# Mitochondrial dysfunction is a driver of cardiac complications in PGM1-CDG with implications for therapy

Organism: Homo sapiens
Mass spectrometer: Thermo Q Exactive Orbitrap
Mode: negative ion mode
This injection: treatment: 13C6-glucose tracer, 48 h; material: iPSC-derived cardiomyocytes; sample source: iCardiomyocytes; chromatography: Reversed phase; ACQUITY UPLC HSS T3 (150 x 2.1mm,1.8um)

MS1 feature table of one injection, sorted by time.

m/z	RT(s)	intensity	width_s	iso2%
617.174	582	3.2e6	11	-
220.093	582	3.0e6	14	-
619.181	582	1.7e6	11	-
637.149	582	1.2e6	15	-
613.161	583	3.0e6	11	-
91.031	583	1.4e6	3	-
272.088	583	1.3e6	17	-
408.066	583	1.0e6	19	18
635.142	583	8.2e5	14	-
361.995	583	5.9e5	18	-
119.035	583	7.4e6	48	-
307.074	583	7.6e5	16	-
362.993	583	6.3e5	19	-
362.129	583	6.1e5	20	-
127.015	583	6.0e5	132	-
307.072	583	5.0e5	17	-
309.076	584	1.3e6	17	-
304.060	584	9.1e5	19	-
406.001	584	8.2e5	16	-
408.008	584	6.5e5	15	-
338.065	584	6.1e5	19	-
322.071	585	4.9e5	17	-
331.068	585	2.5e6	21	-
426.035	585	8.4e5	22	-
95.952	585	5.4e5	18	-
110.985	586	3.8e6	18	-
148.053	586	9.5e5	47	-
149.056	587	4.8e6	14	28
146.046	587	3.2e6	72	-
354.060	587	6.8e5	22	-
121.030	588	4.4e6	58	-
306.083	588	5.8e5	18	-
356.067	588	4.7e5	18	-
122.025	589	4.9e6	66	-
155.002	591	9.0e6	34	-
118.927	592	1.4e6	138	-
192.988	592	4.9e5	18	-
119.035	593	6.0e6	17	-
98.025	593	9.9e5	51	-
159.103	593	8.2e5	174	-
72.993	593	1.0e6	170	-
201.904	593	6.3e5	149	-
169.062	593	5.4e5	184	-
160.062	594	7.8e6	12	-
162.068	594	2.4e6	12	-
171.030	595	1.9e6	86	-
238.870	595	8.4e5	97	-
216.854	595	6.9e5	84	-
179.056	595	6.8e5	168	-
222.999	595	5.5e5	22	-
242.872	595	5.1e5	78	-
144.967	595	4.8e5	17	-
117.929	595	5.1e6	77	-
235.973	595	4.8e6	45	-
212.075	595	4.2e6	62	-
127.001	595	2.5e6	146	-
114.934	595	2.4e6	121	-
223.020	595	2.4e6	35	-
145.062	595	2.0e6	128	-
206.967	595	1.5e6	18	-
237.871	595	8.4e5	81	-
234.872	595	7.5e5	23	-
184.986	595	7.0e5	121	-
346.295	595	6.4e5	89	-
260.975	595	5.9e5	15	-
239.871	595	4.8e5	39	-
130.944	596	1.1e7	47	-
155.002	596	1.0e7	20	-
169.012	596	5.3e6	25	-
140.012	596	1.7e6	70	-
201.025	596	1.5e6	97	-
240.871	596	1.3e6	81	-
156.991	596	1.3e6	110	-
198.905	596	6.1e5	149	-
173.045	596	5.5e5	47	-
156.001	597	5.8e5	252	-
300.127	598	1.4e6	80	-
130.944	603	1.0e7	3	-
237.950	603	8.6e5	16	-
146.966	604	5.1e6	5	-
177.012	604	6.1e5	16	-
326.192	605	1.5e6	13	-
133.992	605	8.4e5	14	-
159.965	605	8.8e5	16	-
130.944	606	1.1e7	6	-
143.991	606	4.4e6	13	-
181.947	606	1.4e6	17	-
188.018	606	1.2e6	16	-
161.914	606	7.6e6	9	-
146.966	606	5.0e6	4	-
161.914	609	7.8e6	3	-
146.966	609	5.3e6	5	-
124.984	609	2.2e6	13	-
171.986	610	3.9e6	18	-
162.914	610	9.6e5	16	-
90.019	612	1.4e7	3	-
161.914	612	6.5e6	5	-
130.944	613	1.0e7	5	-
133.061	613	3.2e6	13	-
135.068	614	1.9e6	13	-
